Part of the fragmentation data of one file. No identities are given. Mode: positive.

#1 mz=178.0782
# LOW ABUNDANCE
57.034; 93.034; 121.029; 152.062; 161.011; 176.058
# LESS ABUNDANT
57.071; 102.128; 165.070
# ABUNDANT
175.040

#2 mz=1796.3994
# LOW ABUNDANCE
203.035; 267.066; 309.078; 319.062; 321.078; 323.058; 337.074; 339.088; 341.069; 355.085; 357.098; 365.068; 423.071; 889.227; 911.211
# LESS ABUNDANT
295.062; 313.073; 383.076; 427.104; 467.099
# ABUNDANT
401.089; 445.116

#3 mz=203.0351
# LOW ABUNDANCE
57.071; 89.060; 102.128; 133.086; 165.070; 176.058; 184.075
# LESS ABUNDANT
175.040; 180.017
# ABUNDANT
84.960; 203.035

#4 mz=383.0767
# LOW ABUNDANCE
175.040; 180.018; 203.035; 245.046; 267.066; 279.066; 285.072; 291.066; 301.073; 309.077; 319.062; 321.078; 339.088; 357.098
# LESS ABUNDANT
295.062; 323.058; 337.073; 341.069; 355.085; 365.068
# ABUNDANT
313.073; 383.076

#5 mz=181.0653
# LOW ABUNDANCE
165.070; 176.058
# LESS ABUNDANT
175.040
# ABUNDANT
84.960

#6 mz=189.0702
# LOW ABUNDANCE
57.034; 93.034; 121.029; 152.062; 161.011; 176.058
# LESS ABUNDANT
57.071; 102.128; 165.070
# ABUNDANT
175.040; 180.017

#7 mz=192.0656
# LOW ABUNDANCE
57.034; 93.034; 121.029; 133.086; 152.062; 161.011
# LESS ABUNDANT
57.071; 102.128; 165.070
# ABUNDANT
175.040; 180.017

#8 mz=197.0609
# LOW ABUNDANCE
57.071; 89.060; 102.128; 133.086; 165.070; 176.058; 184.075
# LESS ABUNDANT
175.040; 180.017
# ABUNDANT
84.960

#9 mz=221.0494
# LOW ABUNDANCE
57.071; 93.034; 102.128; 121.029; 152.062; 165.070; 204.038; 219.029
# LESS ABUNDANT
175.040; 180.017
# ABUNDANT
203.035

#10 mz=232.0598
# LOW ABUNDANCE
57.071; 89.060; 102.128; 133.086; 165.070; 184.075; 204.038; 219.029
# LESS ABUNDANT
175.040; 180.017
# ABUNDANT
84.960; 203.035

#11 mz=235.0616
# LOW ABUNDANCE
57.071; 89.060; 102.128; 133.086; 165.070; 184.075; 204.038; 219.029
# LESS ABUNDANT
175.040; 180.017
# ABUNDANT
84.960; 203.035

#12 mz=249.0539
# LOW ABUNDANCE
57.071; 89.060; 102.128; 133.086; 165.070; 204.038; 219.029; 239.071; 249.058
# LESS ABUNDANT
175.040; 180.017; 245.046
# ABUNDANT
84.960; 203.035

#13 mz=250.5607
# LOW ABUNDANCE
57.071; 89.060; 102.128; 133.086; 165.070; 176.058; 184.075; 204.038; 219.029; 239.071; 249.058
# LESS ABUNDANT
175.040; 180.017; 245.046
# ABUNDANT
84.960; 203.035

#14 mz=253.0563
# LOW ABUNDANCE
57.071; 93.034; 102.128; 121.029; 152.062; 165.070; 204.038; 219.029; 239.071; 249.058
# LESS ABUNDANT
175.040; 180.017; 245.046
# ABUNDANT
203.035

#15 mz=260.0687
# LOW ABUNDANCE
165.070; 176.058; 184.075; 204.038; 219.029; 239.071; 249.058; 253.051; 257.050
# LESS ABUNDANT
175.040; 180.017; 245.046
# ABUNDANT
84.960; 203.035

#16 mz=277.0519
# LOW ABUNDANCE
57.071; 89.060; 102.128; 133.086; 165.070; 184.075; 204.038; 219.029; 239.071; 249.058; 253.051; 257.050; 269.080; 271.060; 277.052
# LESS ABUNDANT
175.040; 180.017; 245.046; 267.066
# ABUNDANT
84.960; 203.035

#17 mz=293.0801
# LOW ABUNDANCE
57.071; 133.086; 165.070; 204.038; 219.029; 239.071; 249.058; 253.051; 257.050; 277.052
# LESS ABUNDANT
175.040; 180.017; 245.046; 269.080; 271.060; 279.066; 281.075; 285.072; 291.066; 293.082
# ABUNDANT
203.035; 267.066

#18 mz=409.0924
# LOW ABUNDANCE
175.040; 180.017; 203.035; 245.046; 267.066; 285.072; 291.066; 301.073; 309.078; 319.062; 321.078; 323.058; 337.074; 339.088; 355.085; 357.098; 365.068
# LESS ABUNDANT
295.062; 341.069; 383.076
# ABUNDANT
313.073; 401.089

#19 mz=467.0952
# LOW ABUNDANCE
203.035; 267.066; 309.078; 319.062; 321.078; 323.058; 337.074; 339.088; 341.069; 355.085; 357.098; 365.068; 423.071
# LESS ABUNDANT
295.062; 313.073; 383.076; 427.104; 467.099
# ABUNDANT
401.089; 445.116

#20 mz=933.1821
# LOW ABUNDANCE
203.035; 267.066; 295.062; 309.077; 319.062; 321.078; 323.058; 337.073; 339.088; 341.069; 355.085; 357.098; 365.068; 423.071; 889.226; 911.211
# LESS ABUNDANT
313.073; 383.077; 427.104; 467.099
# ABUNDANT
401.089; 445.116

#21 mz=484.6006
# LOW ABUNDANCE
203.035; 267.066; 309.078; 319.062; 321.078; 323.058; 337.074; 339.088; 341.069; 355.085; 357.098; 365.068; 423.071
# LESS ABUNDANT
295.062; 313.073; 383.076; 427.104; 467.099
# ABUNDANT
401.089; 445.116

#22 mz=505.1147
# LOW ABUNDANCE
203.035; 267.066; 309.078; 319.062; 321.078; 323.058; 337.074; 339.088; 341.069; 355.085; 357.098; 365.068; 423.071
# LESS ABUNDANT
295.062; 313.073; 383.076; 427.104; 467.099
# ABUNDANT
401.089; 445.116

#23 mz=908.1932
# LOW ABUNDANCE
203.035; 267.066; 309.078; 319.062; 321.078; 323.058; 337.074; 339.088; 341.069; 355.085; 357.098; 365.068; 423.071; 889.227
# LESS ABUNDANT
295.062; 313.073; 383.076; 427.104; 467.099
# ABUNDANT
401.089; 445.116

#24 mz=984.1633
# LOW ABUNDANCE
203.035; 267.066; 309.078; 319.062; 321.078; 323.058; 337.074; 339.088; 341.069; 355.085; 357.098; 365.068; 423.071; 889.227; 911.211
# LESS ABUNDANT
295.062; 313.073; 383.076; 427.104; 467.099
# ABUNDANT
401.089; 445.116

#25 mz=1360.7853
# LOW ABUNDANCE
84.960; 203.035; 267.066; 319.062; 321.078; 323.058; 337.073; 339.088; 355.086; 357.099; 365.068; 423.071; 889.227; 911.211
# LESS ABUNDANT
295.062; 313.073; 341.069; 383.077; 427.104; 467.099
# ABUNDANT
401.089; 445.116

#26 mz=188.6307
# LOW ABUNDANCE
57.071; 70.066; 84.045; 89.060; 102.129; 129.103; 185.913
# LESS ABUNDANT
155.902
# ABUNDANT
84.960

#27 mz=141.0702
# LESS ABUNDANT
133.086
# ABUNDANT
57.071; 89.060

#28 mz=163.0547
# LOW ABUNDANCE
57.034
# LESS ABUNDANT
93.034; 121.029; 152.062; 161.011
# ABUNDANT
57.071; 102.128

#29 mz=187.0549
# LOW ABUNDANCE
57.071; 165.070; 176.058; 184.075
# LESS ABUNDANT
175.040; 180.017
# ABUNDANT
84.960

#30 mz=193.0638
# LOW ABUNDANCE
121.030; 147.043; 153.068; 161.010; 176.058
# LESS ABUNDANT
57.071; 89.060; 165.070
# ABUNDANT
175.040; 180.017

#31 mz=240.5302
# LOW ABUNDANCE
57.071; 102.128; 165.071; 204.039; 219.030
# LESS ABUNDANT
175.040; 180.017
# ABUNDANT
203.035

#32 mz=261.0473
# LOW ABUNDANCE
57.071; 89.061; 165.071; 204.039; 219.030; 257.050
# LESS ABUNDANT
175.040; 180.017; 245.046
# ABUNDANT
203.035

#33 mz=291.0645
# LOW ABUNDANCE
57.071; 102.128; 165.070; 176.058; 204.038; 219.030; 239.071; 253.052; 257.050; 269.080; 271.060; 277.051; 281.076
# LESS ABUNDANT
175.040; 180.017; 245.045; 267.066; 279.066; 285.071; 291.066
# ABUNDANT
84.960; 203.035

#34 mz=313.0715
# LOW ABUNDANCE
165.071; 175.040; 180.018; 203.035; 204.039; 219.029; 239.071; 245.046; 257.049; 267.066; 271.060; 279.066; 281.076; 285.072; 291.066; 293.082; 301.073; 305.048; 309.077; 311.089
# LESS ABUNDANT
295.062
# ABUNDANT
313.073

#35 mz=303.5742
# LOW ABUNDANCE
57.071; 89.061; 165.071; 175.040; 180.017; 204.039; 219.030; 245.046; 257.050; 271.060; 279.066; 281.076; 285.070; 291.067; 293.081; 299.060; 301.073
# LESS ABUNDANT
203.035; 267.066
# ABUNDANT
295.062

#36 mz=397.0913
# LOW ABUNDANCE
180.017; 271.060; 285.071; 293.081; 296.065; 301.073; 305.049; 309.078; 319.062; 321.078; 327.078; 339.088; 377.038
# LESS ABUNDANT
84.960; 323.058; 337.073; 341.069; 355.086
# ABUNDANT
313.073

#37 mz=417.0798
# LOW ABUNDANCE
175.040; 180.017; 203.035; 245.045; 267.066; 285.071; 291.066; 301.073; 309.078; 319.062; 321.078; 339.088; 357.099; 377.038
# LESS ABUNDANT
84.960; 295.062; 323.058; 337.073; 341.069; 355.086; 365.068
# ABUNDANT
313.073

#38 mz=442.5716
# LOW ABUNDANCE
175.040; 180.017; 203.035; 267.066; 285.070; 301.073; 309.077; 319.062; 321.078; 323.058; 337.073; 339.088; 355.085; 357.099; 365.068; 423.071
# LESS ABUNDANT
295.062; 341.069; 383.077; 427.104
# ABUNDANT
313.073; 401.089

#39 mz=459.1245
# LOW ABUNDANCE
175.040; 203.035; 267.066; 301.073; 309.077; 319.062; 321.078; 323.058; 337.073; 339.088; 355.085; 357.099; 365.068; 423.071
# LESS ABUNDANT
295.062; 313.073; 341.069; 383.077; 427.104
# ABUNDANT
401.089; 445.116

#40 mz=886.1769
# LOW ABUNDANCE
175.040; 180.017; 203.035; 245.045; 267.066; 285.071; 301.073; 309.078; 319.062; 321.078; 339.088; 357.099; 447.123
# LESS ABUNDANT
84.960; 295.062; 323.058; 337.073; 341.069; 355.086; 423.071
# ABUNDANT
313.073; 467.099

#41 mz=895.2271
# LOW ABUNDANCE
203.035; 267.066; 301.073; 309.078; 319.062; 321.078; 323.058; 337.073; 339.088; 355.086; 357.099; 365.068; 423.071; 889.227
# LESS ABUNDANT
295.062; 313.073; 341.069; 383.077; 427.104; 467.099
# ABUNDANT
401.089; 445.116

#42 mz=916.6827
# LOW ABUNDANCE
203.035; 267.066; 309.077; 319.062; 321.078; 323.058; 337.073; 339.088; 355.085; 357.099; 365.068; 423.071; 889.227; 911.211
# LESS ABUNDANT
295.062; 313.073; 341.069; 383.077; 427.104; 467.099
# ABUNDANT
401.089; 445.116

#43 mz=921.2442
# LOW ABUNDANCE
203.035; 267.066; 301.073; 309.077; 319.062; 321.078; 323.058; 337.073; 339.088; 355.085; 357.099; 365.068; 423.071; 447.123
# LESS ABUNDANT
295.062; 341.069; 383.077; 427.104; 467.099; 911.211
# ABUNDANT
313.073; 401.089

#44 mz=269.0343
# LOW ABUNDANCE
57.071; 89.061; 165.070; 176.055; 199.073; 204.039; 210.081; 219.030; 246.051; 257.051
# LESS ABUNDANT
175.040; 180.017; 245.046
# ABUNDANT
203.036; 267.066

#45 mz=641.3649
# LOW ABUNDANCE
98.920; 112.896; 120.004; 150.015; 177.027; 218.922; 232.898; 352.901
# LESS ABUNDANT
82.946; 96.923
# ABUNDANT
80.949; 216.925

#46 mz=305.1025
# LOW ABUNDANCE
56.966; 157.013
# LESS ABUNDANT
102.128; 199.073
# ABUNDANT
180.017

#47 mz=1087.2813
# LOW ABUNDANCE
84.960; 203.035; 267.066; 309.078; 319.062; 321.078; 323.058; 337.073; 339.087; 355.086; 357.099; 365.068; 423.071; 911.211
# LESS ABUNDANT
295.062; 313.073; 341.069; 383.077; 427.103; 467.099
# ABUNDANT
401.088; 445.116

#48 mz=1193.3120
# LOW ABUNDANCE
180.018; 203.035; 245.046; 267.066; 285.070; 301.073; 309.077; 319.062; 321.078; 339.088; 357.099; 377.038; 384.081
# LESS ABUNDANT
295.062; 323.058; 337.073; 341.069; 355.086; 365.069; 423.071
# ABUNDANT
313.073; 467.099

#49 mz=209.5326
# LOW ABUNDANCE
57.071; 165.070; 176.055; 199.073; 204.039
# LESS ABUNDANT
89.060; 175.040; 180.018
# ABUNDANT
203.035

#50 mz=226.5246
# LOW ABUNDANCE
102.128; 133.088; 199.073; 204.039; 210.080
# LESS ABUNDANT
175.039; 180.018
# ABUNDANT
203.035

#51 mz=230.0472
# LOW ABUNDANCE
57.071; 165.070; 199.073; 204.039; 210.080; 219.030
# LESS ABUNDANT
89.060; 175.039; 180.018
# ABUNDANT
203.035

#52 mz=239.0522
# LOW ABUNDANCE
57.071; 165.070; 199.073
# LESS ABUNDANT
89.060; 175.040; 180.018
# ABUNDANT
203.035

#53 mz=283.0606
# LOW ABUNDANCE
57.071; 102.128; 165.070; 199.073; 204.039; 219.030; 257.051; 281.074; 283.063
# LESS ABUNDANT
89.060; 175.039; 180.018; 245.046; 269.079; 271.060; 279.066
# ABUNDANT
203.035; 267.066

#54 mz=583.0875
# LOW ABUNDANCE
89.060; 165.070; 180.018; 184.075; 271.060; 283.063; 305.048; 321.078; 327.077; 335.029; 338.077; 339.087; 342.073; 377.038; 395.048
# LESS ABUNDANT
84.960; 296.066; 314.076; 323.058; 355.086; 423.071
# ABUNDANT
467.099

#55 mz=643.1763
# LOW ABUNDANCE
180.018; 203.035; 245.046; 267.066; 285.071; 301.073; 309.078; 319.062; 321.078; 339.087; 357.099; 377.038
# LESS ABUNDANT
295.062; 323.058; 337.073; 341.069; 355.086; 365.068; 383.077; 423.071
# ABUNDANT
313.073; 467.099

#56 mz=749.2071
# LOW ABUNDANCE
89.060; 749.211
# LESS ABUNDANT
180.017
# ABUNDANT
423.071

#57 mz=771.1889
# LOW ABUNDANCE
143.015; 597.159
# LESS ABUNDANT
89.060; 102.129; 335.030
# ABUNDANT
180.017

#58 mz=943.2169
# LOW ABUNDANCE
203.035; 267.066; 309.077; 319.062; 321.078; 323.058; 337.074; 339.088; 355.086; 357.099; 365.068; 423.071; 911.211
# LESS ABUNDANT
84.960; 295.062; 341.069; 383.077; 427.104; 467.099
# ABUNDANT
313.073; 401.088; 445.116

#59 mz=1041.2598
# LOW ABUNDANCE
57.071; 102.128; 184.074; 335.028; 395.048
# LESS ABUNDANT
180.017
# ABUNDANT
84.960

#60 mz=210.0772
# LOW ABUNDANCE
57.071; 165.071; 199.073; 204.038; 210.079
# LESS ABUNDANT
102.128; 175.040
# ABUNDANT
180.017; 203.035
